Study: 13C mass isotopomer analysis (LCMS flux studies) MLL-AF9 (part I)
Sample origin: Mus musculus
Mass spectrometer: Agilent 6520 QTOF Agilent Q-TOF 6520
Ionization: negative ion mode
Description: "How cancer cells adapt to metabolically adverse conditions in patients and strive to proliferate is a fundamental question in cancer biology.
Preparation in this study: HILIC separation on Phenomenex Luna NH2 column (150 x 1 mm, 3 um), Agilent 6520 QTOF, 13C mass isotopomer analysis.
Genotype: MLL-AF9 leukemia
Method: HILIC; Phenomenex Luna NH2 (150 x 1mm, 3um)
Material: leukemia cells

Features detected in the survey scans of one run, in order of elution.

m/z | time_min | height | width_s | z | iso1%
781.535 | 28.62 | 1.4e3 | 59 | - | -
649.136 | 28.63 | 6.1e3 | 39 | - | -
907.138 | 28.63 | 5.0e3 | 38 | - | -
861.222 | 28.63 | 3.8e3 | 20 | 1 | 70
805.567 | 28.63 | 2.3e3 | 88 | - | -
616.470 | 28.63 | 1.6e3 | 75 | - | -
388.130 | 28.63 | 1.5e3 | 23 | - | -
777.554 | 28.63 | 1.4e3 | 26 | - | -
359.117 | 28.63 | 1.4e3 | 72 | - | -
195.032 | 28.63 | 1.3e3 | 53 | - | -
774.536 | 28.65 | 6.0e3 | 53 | - | -
775.543 | 28.65 | 5.6e3 | 93 | - | -
864.223 | 28.65 | 1.8e3 | 26 | - | -
617.151 | 28.65 | 1.8e3 | 21 | 1 | 61
371.243 | 28.65 | 1.6e3 | 31 | - | -
891.243 | 28.65 | 1.3e3 | 18 | - | -
501.258 | 28.65 | 1.3e3 | 73 | - | -
847.572 | 28.67 | 5.7e3 | 51 | 1 | 59
648.467 | 28.67 | 5.0e3 | 143 | - | -
739.509 | 28.67 | 3.9e3 | 109 | - | -
257.924 | 28.67 | 1.9e3 | 77 | - | -
725.496 | 28.68 | 2.3e3 | 16 | 1 | 40
567.213 | 28.68 | 1.9e3 | 55 | - | -
913.242 | 28.70 | 3.6e3 | 64 | 1 | 77
593.130 | 28.72 | 1.8e3 | 137 | - | -
753.469 | 28.72 | 1.5e3 | 7 | - | -
721.219 | 28.73 | 1.7e3 | 21 | - | -
634.488 | 28.73 | 1.5e3 | 42 | - | -
592.404 | 28.75 | 1.5e3 | 26 | - | -
727.524 | 28.75 | 1.5e3 | 17 | - | -
459.019 | 28.75 | 1.4e3 | 61 | - | -
259.919 | 28.77 | 1.7e3 | 71 | - | -
388.132 | 28.77 | 1.5e3 | 7 | - | -
765.535 | 28.78 | 3.0e3 | 75 | - | -
289.059 | 28.78 | 2.6e3 | 152 | - | -
803.577 | 28.78 | 1.6e3 | 48 | - | -
249.974 | 28.78 | 1.5e3 | 62 | - | -
700.174 | 28.80 | 6.0e3 | 27 | 1 | 34
661.198 | 28.80 | 2.0e3 | 52 | 1 | 44
931.490 | 28.80 | 1.3e3 | 34 | - | -
719.217 | 28.82 | 5.2e3 | 27 | 1 | 61
780.544 | 28.82 | 3.1e3 | 87 | - | -
714.199 | 28.82 | 2.7e3 | 16 | - | -
667.181 | 28.82 | 2.1e3 | 16 | - | -
516.153 | 28.82 | 1.8e3 | 35 | - | -
912.247 | 28.82 | 1.5e3 | 12 | - | -
804.566 | 28.83 | 4.2e3 | 86 | - | -
875.565 | 28.83 | 1.8e3 | 59 | - | -
171.137 | 28.83 | 1.6e3 | 134 | - | -
261.056 | 28.85 | 2.0e3 | 123 | - | -
470.253 | 28.85 | 1.5e3 | 51 | - | -
227.200 | 28.85 | 1.3e3 | 33 | - | -
326.034 | 28.87 | 3.2e3 | 148 | - | -
722.201 | 28.87 | 2.1e3 | 22 | 1 | 60
672.487 | 28.87 | 2.0e3 | 16 | - | -
330.080 | 28.87 | 1.7e3 | 43 | - | -
516.152 | 28.87 | 1.6e3 | 79 | - | -
844.593 | 28.87 | 1.4e3 | 16 | - | -
388.128 | 28.87 | 1.3e3 | 6 | - | -
807.233 | 28.88 | 1.3e3 | 43 | 1 | 65
778.554 | 28.90 | 5.8e3 | 135 | - | -
119.034 | 28.90 | 2.2e3 | 76 | - | -
1045.209 | 28.90 | 1.4e3 | 63 | - | -
407.159 | 28.90 | 1.3e3 | 7 | - | -
806.564 | 28.92 | 2.3e3 | 74 | - | -
803.585 | 28.92 | 1.4e3 | 40 | - | -
525.142 | 28.92 | 1.3e3 | 14 | - | -
727.516 | 28.93 | 1.5e3 | 11 | - | -
816.568 | 28.93 | 1.5e3 | 38 | - | -
260.919 | 28.93 | 1.3e3 | 29 | - | -
673.250 | 28.95 | 3.0e3 | 32 | 1 | 56
793.570 | 28.95 | 2.5e3 | 38 | - | -
931.992 | 28.95 | 1.5e3 | 28 | 1 | 53
830.580 | 28.98 | 1.7e3 | 43 | - | -
366.267 | 28.98 | 1.3e3 | 21 | - | -
417.320 | 29.00 | 4.9e3 | 20 | 1 | 28
727.526 | 29.00 | 1.6e3 | 59 | 1 | 67
592.403 | 29.00 | 1.5e3 | 35 | - | -
467.129 | 29.02 | 1.7e3 | 17 | - | -
388.133 | 29.02 | 1.5e3 | 21 | - | -
503.096 | 29.03 | 5.4e3 | 210 | - | -
680.470 | 29.03 | 2.1e3 | 34 | - | -
328.032 | 29.03 | 1.5e3 | 80 | - | -
591.401 | 29.05 | 4.3e3 | 68 | - | -
466.134 | 29.05 | 2.9e3 | 24 | - | -
905.585 | 29.05 | 1.7e3 | 31 | - | -
345.086 | 29.07 | 3.3e3 | 128 | - | -
915.242 | 29.07 | 2.0e3 | 62 | - | -
1047.211 | 29.07 | 1.5e3 | 59 | - | -
171.137 | 29.07 | 1.4e3 | 10 | - | -
543.104 | 29.07 | 1.3e3 | 51 | - | -
829.950 | 29.07 | 1.3e3 | 36 | - | -
676.497 | 29.08 | 4.5e3 | 84 | - | -
725.507 | 29.08 | 2.5e3 | 44 | - | -
347.090 | 29.08 | 1.3e3 | 14 | - | -
770.541 | 29.10 | 4.9e3 | 269 | - | -
771.533 | 29.10 | 2.2e3 | 77 | - | -
271.155 | 29.10 | 1.8e3 | 33 | - | -
848.636 | 29.10 | 1.6e3 | 6 | - | -
828.599 | 29.10 | 1.6e3 | 99 | - | -
824.562 | 29.10 | 1.6e3 | 16 | - | -
733.215 | 29.10 | 1.5e3 | 44 | - | -
847.636 | 29.12 | 1.9e3 | 6 | - | -
331.102 | 29.12 | 1.8e3 | 86 | - | -
826.559 | 29.12 | 1.7e3 | 36 | - | -
1027.196 | 29.13 | 5.5e3 | 48 | - | -
702.517 | 29.13 | 4.6e3 | 288 | 1 | 59
504.097 | 29.13 | 1.9e3 | 87 | - | -
830.436 | 29.13 | 1.9e3 | 17 | - | -
821.582 | 29.13 | 1.9e3 | 34 | - | -
763.569 | 29.13 | 1.9e3 | 9 | - | -
923.190 | 29.13 | 1.7e3 | 55 | - | -
662.522 | 29.13 | 1.6e3 | 77 | - | -
718.536 | 29.13 | 1.4e3 | 168 | - | -
845.600 | 29.13 | 1.3e3 | 22 | - | -
769.193 | 29.15 | 4.9e3 | 53 | - | -
862.621 | 29.15 | 4.6e3 | 81 | - | -
617.420 | 29.15 | 4.2e3 | 61 | - | -
672.483 | 29.15 | 2.0e3 | 13 | - | -
274.051 | 29.17 | 2.5e3 | 89 | - | -
649.470 | 29.17 | 2.4e3 | 139 | 1 | 35
830.569 | 29.17 | 1.9e3 | 9 | - | -
1031.195 | 29.17 | 1.8e3 | 46 | - | -
849.646 | 29.17 | 1.2e3 | 19 | - | -
773.184 | 29.18 | 3.1e3 | 12 | - | -
677.496 | 29.18 | 3.0e3 | 98 | - | -
742.531 | 29.18 | 1.8e3 | 145 | - | -
312.907 | 29.18 | 1.7e3 | 61 | - | -
248.043 | 29.18 | 1.5e3 | 51 | - | -
973.219 | 29.18 | 1.4e3 | 46 | - | -
793.573 | 29.20 | 2.4e3 | 64 | - | -
249.973 | 29.20 | 1.4e3 | 29 | - | -
601.513 | 29.20 | 1.3e3 | 30 | - | -
726.503 | 29.20 | 1.3e3 | 11 | - | -
679.478 | 29.22 | 2.7e3 | 143 | - | -
680.472 | 29.22 | 2.6e3 | 115 | 1 | 45
329.090 | 29.22 | 1.7e3 | 28 | - | -
981.155 | 29.22 | 1.4e3 | 46 | 1 | 81
728.545 | 29.22 | 1.3e3 | 46 | - | -
634.487 | 29.23 | 2.0e3 | 45 | - | -
271.099 | 29.23 | 1.9e3 | 38 | - | -
774.179 | 29.25 | 1.8e3 | 10 | - | -
982.274 | 29.25 | 1.4e3 | 19 | - | -
388.130 | 29.25 | 1.3e3 | 166 | - | -
779.552 | 29.27 | 2.7e3 | 71 | - | -
981.278 | 29.27 | 2.0e3 | 25 | 1 | 76
208.932 | 29.27 | 1.3e3 | 44 | - | -
771.199 | 29.28 | 5.1e3 | 53 | 1 | 47
769.535 | 29.28 | 4.8e3 | 186 | - | -
716.514 | 29.28 | 2.9e3 | 109 | - | -
921.191 | 29.28 | 2.0e3 | 54 | 1 | 69
879.605 | 29.28 | 1.6e3 | 72 | - | -
1028.198 | 29.30 | 4.8e3 | 52 | 1 | 100
582.071 | 29.30 | 1.5e3 | 8 | - | -
345.083 | 29.32 | 3.0e3 | 10 | - | -
467.129 | 29.32 | 1.6e3 | 19 | - | -
339.200 | 29.32 | 1.4e3 | 7 | - | -
573.482 | 29.33 | 2.1e3 | 83 | - | -
829.161 | 29.33 | 1.5e3 | 8 | - | -
465.167 | 29.35 | 4.5e3 | 7 | 1 | 39
770.195 | 29.35 | 3.1e3 | 51 | - | -
878.602 | 29.35 | 2.5e3 | 75 | - | -
618.425 | 29.35 | 1.8e3 | 57 | - | -
466.125 | 29.37 | 2.4e3 | 8 | - | -
660.537 | 29.37 | 1.6e3 | 44 | - | -
678.474 | 29.38 | 5.2e3 | 139 | - | -
329.093 | 29.38 | 1.7e3 | 7 | - | -
572.480 | 29.42 | 4.6e3 | 201 | - | -
777.557 | 29.42 | 1.4e3 | 36 | - | -
582.077 | 29.43 | 1.3e3 | 68 | - | -
739.203 | 29.45 | 2.0e3 | 52 | 1 | 52
407.154 | 29.47 | 1.5e3 | 42 | - | -
525.141 | 29.47 | 1.3e3 | 99 | - | -
739.510 | 29.47 | 1.3e3 | 21 | - | -
737.209 | 29.50 | 2.6e3 | 50 | 1 | 60
867.578 | 29.50 | 1.9e3 | 45 | - | -
830.573 | 29.50 | 1.5e3 | 12 | - | -
783.246 | 29.53 | 4.1e3 | 44 | 1 | 63
441.257 | 29.53 | 3.2e3 | 13 | - | -
603.296 | 29.53 | 1.6e3 | 41 | 1 | 44
330.079 | 29.53 | 1.5e3 | 26 | - | -
467.137 | 29.53 | 1.3e3 | 11 | - | -
644.436 | 29.57 | 1.5e3 | 140 | - | -
746.532 | 29.58 | 1.6e3 | 36 | - | -
465.168 | 29.60 | 4.5e3 | 6 | - | -
423.093 | 29.60 | 1.5e3 | 33 | - | -
248.044 | 29.63 | 1.3e3 | 19 | - | -
465.140 | 29.65 | 5.6e3 | 8 | - | -
391.295 | 29.65 | 3.6e3 | 31 | - | -
643.433 | 29.65 | 3.3e3 | 146 | - | -
366.266 | 29.65 | 1.8e3 | 49 | - | -
921.524 | 29.67 | 1.7e3 | 37 | 1 | 54
444.235 | 29.67 | 1.4e3 | 8 | - | -
249.974 | 29.68 | 1.3e3 | 106 | - | -
329.286 | 29.68 | 1.3e3 | 56 | - | -
407.158 | 29.68 | 1.2e3 | 8 | - | -
565.225 | 29.70 | 1.6e3 | 79 | - | -
519.262 | 29.70 | 1.6e3 | 9 | 1 | 48
601.514 | 29.70 | 1.6e3 | 43 | - | -
390.310 | 29.72 | 5.7e3 | 60 | - | -
466.140 | 29.73 | 2.5e3 | 10 | - | -
271.156 | 29.73 | 1.3e3 | 10 | - | -
59.014 | 29.75 | 4.0e3 | 92 | - | -
465.140 | 29.82 | 6.0e3 | 10 | - | -
700.510 | 29.82 | 1.4e3 | 12 | - | -
834.285 | 29.83 | 3.2e3 | 40 | - | -
271.098 | 29.85 | 1.9e3 | 58 | - | -
762.559 | 29.87 | 5.7e3 | 150 | - | -
847.647 | 29.87 | 1.9e3 | 47 | - | -
686.606 | 29.87 | 1.3e3 | 71 | - | -
771.551 | 29.88 | 2.1e3 | 213 | - | -
283.263 | 29.90 | 3.1e3 | 197 | - | -
445.227 | 29.90 | 1.6e3 | 8 | - | -
519.258 | 29.92 | 1.6e3 | 9 | - | -
951.218 | 29.95 | 1.3e3 | 83 | - | -
1043.245 | 29.97 | 1.3e3 | 73 | - | -
400.053 | 29.98 | 1.5e3 | 60 | - | -
466.145 | 30.00 | 2.4e3 | 21 | - | -
445.130 | 30.00 | 2.3e3 | 93 | - | -
441.259 | 30.02 | 2.8e3 | 10 | - | -
297.152 | 30.02 | 1.8e3 | 37 | - | -
578.499 | 30.03 | 3.3e3 | 132 | - | -
765.552 | 30.03 | 1.4e3 | 39 | - | -
339.199 | 30.05 | 1.4e3 | 46 | - | -
271.154 | 30.07 | 1.3e3 | 29 | - | -
518.273 | 30.08 | 1.6e3 | 72 | - | -
1102.336 | 30.12 | 1.9e3 | 31 | - | -
274.051 | 30.12 | 1.7e3 | 101 | - | -
1041.247 | 30.12 | 1.5e3 | 69 | - | -
1104.334 | 30.12 | 1.3e3 | 25 | 1 | 56
479.175 | 30.13 | 1.3e3 | 25 | - | -
293.178 | 30.15 | 1.6e3 | 11 | - | -
593.257 | 30.15 | 1.6e3 | 29 | - | -
504.097 | 30.15 | 1.5e3 | 70 | - | -
370.243 | 30.15 | 1.3e3 | 66 | - | -
197.805 | 30.17 | 1.3e3 | 18 | - | -
1101.335 | 30.18 | 2.1e3 | 31 | - | -
519.268 | 30.20 | 1.4e3 | 12 | - | -
949.219 | 30.25 | 1.7e3 | 57 | - | -
465.145 | 30.28 | 5.5e3 | 53 | - | -
598.540 | 30.28 | 3.5e3 | 106 | 1 | 47
573.481 | 30.28 | 2.1e3 | 79 | - | -
668.606 | 30.28 | 1.8e3 | 66 | - | -
1103.337 | 30.28 | 1.7e3 | 10 | - | -
850.615 | 30.28 | 1.3e3 | 10 | - | -
763.561 | 30.30 | 3.0e3 | 141 | - | -
847.633 | 30.30 | 2.0e3 | 18 | - | -
950.221 | 30.30 | 1.3e3 | 74 | - | -
479.170 | 30.30 | 1.3e3 | 11 | - | -
662.528 | 30.30 | 1.3e3 | 17 | - | -
745.554 | 30.33 | 2.0e3 | 159 | - | -
441.257 | 30.35 | 2.6e3 | 19 | - | -
423.092 | 30.38 | 1.4e3 | 86 | - | -
791.554 | 30.40 | 4.1e3 | 65 | - | -
311.167 | 30.40 | 3.8e3 | 45 | - | -
777.561 | 30.40 | 1.5e3 | 48 | - | -
677.506 | 30.43 | 1.7e3 | 9 | - | -
297.152 | 30.43 | 1.5e3 | 37 | - | -
853.280 | 30.43 | 1.3e3 | 13 | - | -
793.574 | 30.45 | 2.2e3 | 88 | - | -
744.553 | 30.47 | 4.0e3 | 225 | - | -
779.562 | 30.47 | 1.9e3 | 113 | - | -
816.581 | 30.47 | 1.4e3 | 8 | - | -
466.142 | 30.48 | 2.2e3 | 7 | - | -
331.103 | 30.48 | 1.3e3 | 9 | - | -
617.418 | 30.48 | 1.3e3 | 42 | - | -
658.586 | 30.52 | 1.6e3 | 7 | - | -
519.267 | 30.52 | 1.4e3 | 15 | - | -
890.254 | 30.53 | 5.9e3 | 71 | - | -
903.303 | 30.53 | 2.5e3 | 47 | 1 | 75
271.099 | 30.57 | 2.2e3 | 87 | - | -
235.180 | 30.60 | 2.5e3 | 148 | - | -
780.547 | 30.60 | 1.6e3 | 19 | - | -
819.595 | 30.63 | 6.1e3 | 199 | - | -
445.231 | 30.63 | 1.5e3 | 30 | - | -
389.310 | 30.63 | 1.4e3 | 8 | - | -
345.091 | 30.65 | 2.4e3 | 6 | - | -
601.514 | 30.67 | 1.7e3 | 72 | - | -
561.318 | 30.68 | 2.0e3 | 154 | 1 | 34
852.533 | 30.68 | 1.3e3 | 5 | - | -
780.475 | 30.72 | 2.2e3 | 21 | - | -
865.608 | 30.72 | 1.5e3 | 9 | - | -
649.468 | 30.73 | 1.4e3 | 11 | - | -
765.552 | 30.75 | 1.8e3 | 34 | - | -
466.145 | 30.80 | 2.2e3 | 29 | - | -
751.538 | 30.82 | 1.6e3 | 28 | - | -
672.496 | 30.83 | 5.9e3 | 57 | - | -
516.148 | 30.85 | 1.3e3 | 10 | - | -
359.116 | 30.87 | 1.8e3 | 126 | - | -
814.563 | 30.88 | 5.0e3 | 83 | 1 | 58
326.034 | 30.92 | 2.1e3 | 47 | - | -
330.080 | 30.92 | 1.4e3 | 59 | - | -
345.087 | 30.93 | 2.5e3 | 23 | - | -
780.474 | 30.95 | 2.0e3 | 12 | - | -
662.534 | 30.95 | 1.7e3 | 50 | - | -
681.554 | 30.95 | 1.5e3 | 6 | - | -
890.606 | 30.97 | 2.6e3 | 17 | - | -
667.591 | 30.97 | 1.4e3 | 37 | - | -
719.473 | 30.97 | 1.3e3 | 18 | - | -
864.615 | 30.98 | 3.0e3 | 6 | - | -
850.596 | 31.00 | 3.4e3 | 64 | 1 | 36
445.231 | 31.00 | 1.5e3 | 64 | - | -
303.232 | 31.02 | 2.4e3 | 64 | - | -
863.647 | 31.02 | 2.1e3 | 13 | - | -
465.149 | 31.03 | 4.9e3 | 49 | - | -
407.155 | 31.03 | 1.5e3 | 117 | - | -
578.495 | 31.05 | 1.7e3 | 11 | - | -
679.489 | 31.07 | 1.3e3 | 14 | - | -
677.512 | 31.08 | 1.7e3 | 18 | - | -
824.572 | 31.10 | 2.7e3 | 209 | - | -
681.567 | 31.10 | 1.6e3 | 7 | - | -
526.320 | 31.12 | 1.8e3 | 57 | - | -
765.558 | 31.12 | 1.5e3 | 26 | - | -
777.564 | 31.15 | 2.4e3 | 146 | - | -
527.315 | 31.15 | 2.2e3 | 56 | 1 | 39
345.092 | 31.15 | 2.1e3 | 11 | 1 | 28
868.605 | 31.15 | 1.7e3 | 139 | 1 | 57
880.612 | 31.15 | 1.3e3 | 50 | - | -
289.057 | 31.17 | 2.3e3 | 24 | - | -
802.562 | 31.18 | 5.6e3 | 85 | - | -
525.318 | 31.18 | 3.9e3 | 62 | - | -
662.540 | 31.18 | 1.7e3 | 28 | - | -
865.631 | 31.18 | 1.6e3 | 49 | - | -
683.566 | 31.22 | 1.4e3 | 13 | - | -
525.141 | 31.22 | 1.3e3 | 91 | - | -
466.148 | 31.23 | 1.8e3 | 14 | - | -
441.274 | 31.23 | 1.8e3 | 19 | - | -
329.089 | 31.23 | 1.4e3 | 20 | - | -
657.569 | 31.25 | 1.4e3 | 32 | - | -
667.585 | 31.27 | 1.3e3 | 9 | - | -
852.510 | 31.27 | 1.3e3 | 18 | - | -
824.578 | 31.28 | 2.0e3 | 7 | - | -
543.473 | 31.28 | 1.9e3 | 91 | - | -
1163.304 | 31.28 | 1.3e3 | 70 | - | -
312.905 | 31.30 | 1.3e3 | 64 | - | -
863.628 | 31.32 | 1.8e3 | 11 | - | -
745.556 | 31.33 | 2.0e3 | 34 | - | -
573.482 | 31.33 | 1.6e3 | 68 | - | -
803.567 | 31.35 | 2.9e3 | 111 | - | -
516.152 | 31.37 | 1.3e3 | 38 | - | -
519.276 | 31.38 | 1.8e3 | 17 | - | -
439.281 | 31.40 | 2.1e3 | 67 | 1 | 40
518.280 | 31.42 | 3.3e3 | 48 | - | -
463.325 | 31.42 | 1.6e3 | 62 | - | -
279.230 | 31.42 | 1.5e3 | 9 | - | -
329.093 | 31.43 | 1.6e3 | 64 | - | -
539.324 | 31.43 | 1.4e3 | 72 | - | -
677.519 | 31.45 | 1.7e3 | 27 | - | -
542.469 | 31.47 | 4.6e3 | 104 | - | -
345.088 | 31.47 | 2.6e3 | 23 | - | -
466.149 | 31.48 | 1.6e3 | 5 | - | -
669.451 | 31.50 | 2.5e3 | 187 | - | -
544.469 | 31.52 | 2.2e3 | 94 | - | -
863.638 | 31.52 | 2.1e3 | 13 | - | -
279.232 | 31.57 | 2.2e3 | 49 | - | -
586.501 | 31.58 | 2.6e3 | 112 | - | -
331.102 | 31.58 | 1.3e3 | 66 | - | -
849.621 | 31.60 | 2.5e3 | 13 | - | -
877.607 | 31.65 | 1.9e3 | 57 | - | -
892.622 | 31.65 | 1.3e3 | 44 | 1 | 55
741.527 | 31.67 | 1.4e3 | 34 | - | -
312.907 | 31.67 | 1.4e3 | 20 | - | -
465.146 | 31.68 | 4.6e3 | 27 | - | -
753.533 | 31.68 | 1.8e3 | 65 | - | -
638.518 | 31.68 | 1.4e3 | 49 | - | -
687.589 | 31.73 | 1.3e3 | 15 | 1 | 47
634.495 | 31.75 | 1.3e3 | 120 | - | -
876.620 | 31.77 | 2.7e3 | 57 | - | -
1027.362 | 31.77 | 2.3e3 | 69 | - | -
875.602 | 31.78 | 1.6e3 | 56 | - | -
756.474 | 31.80 | 2.1e3 | 54 | - | -
714.187 | 31.82 | 1.4e3 | 73 | - | -
631.511 | 31.83 | 1.9e3 | 77 | - | -
662.535 | 31.83 | 1.8e3 | 48 | 1 | 35
683.571 | 31.83 | 1.7e3 | 9 | - | -
745.552 | 31.83 | 1.7e3 | 20 | - | -
752.538 | 31.87 | 3.1e3 | 101 | - | -
907.594 | 31.87 | 1.6e3 | 53 | - | -
588.499 | 31.87 | 1.3e3 | 86 | - | -
285.098 | 31.88 | 3.4e3 | 185 | - | -
850.636 | 31.88 | 1.3e3 | 17 | - | -
249.973 | 31.90 | 1.4e3 | 32 | - | -
757.477 | 31.90 | 1.2e3 | 16 | - | -
775.558 | 31.93 | 5.4e3 | 119 | - | -
274.049 | 31.93 | 1.5e3 | 11 | - | -
345.089 | 32.00 | 2.4e3 | 42 | - | -
423.092 | 32.02 | 1.4e3 | 127 | 1 | 32
359.112 | 32.02 | 1.3e3 | 7 | - | -
465.153 | 32.03 | 4.6e3 | 8 | - | -
729.538 | 32.03 | 1.5e3 | 41 | - | -
870.611 | 32.03 | 1.4e3 | 28 | - | -
745.554 | 32.03 | 1.4e3 | 75 | - | -
311.167 | 32.05 | 1.5e3 | 25 | - | -
736.536 | 32.07 | 1.8e3 | 15 | - | -
261.056 | 32.10 | 1.7e3 | 83 | - | -
330.918 | 32.12 | 1.9e3 | 59 | - | -
657.566 | 32.12 | 1.5e3 | 52 | - | -
649.472 | 32.13 | 1.4e3 | 162 | - | -
868.600 | 32.13 | 1.3e3 | 10 | - | -
751.546 | 32.15 | 4.8e3 | 125 | - | -
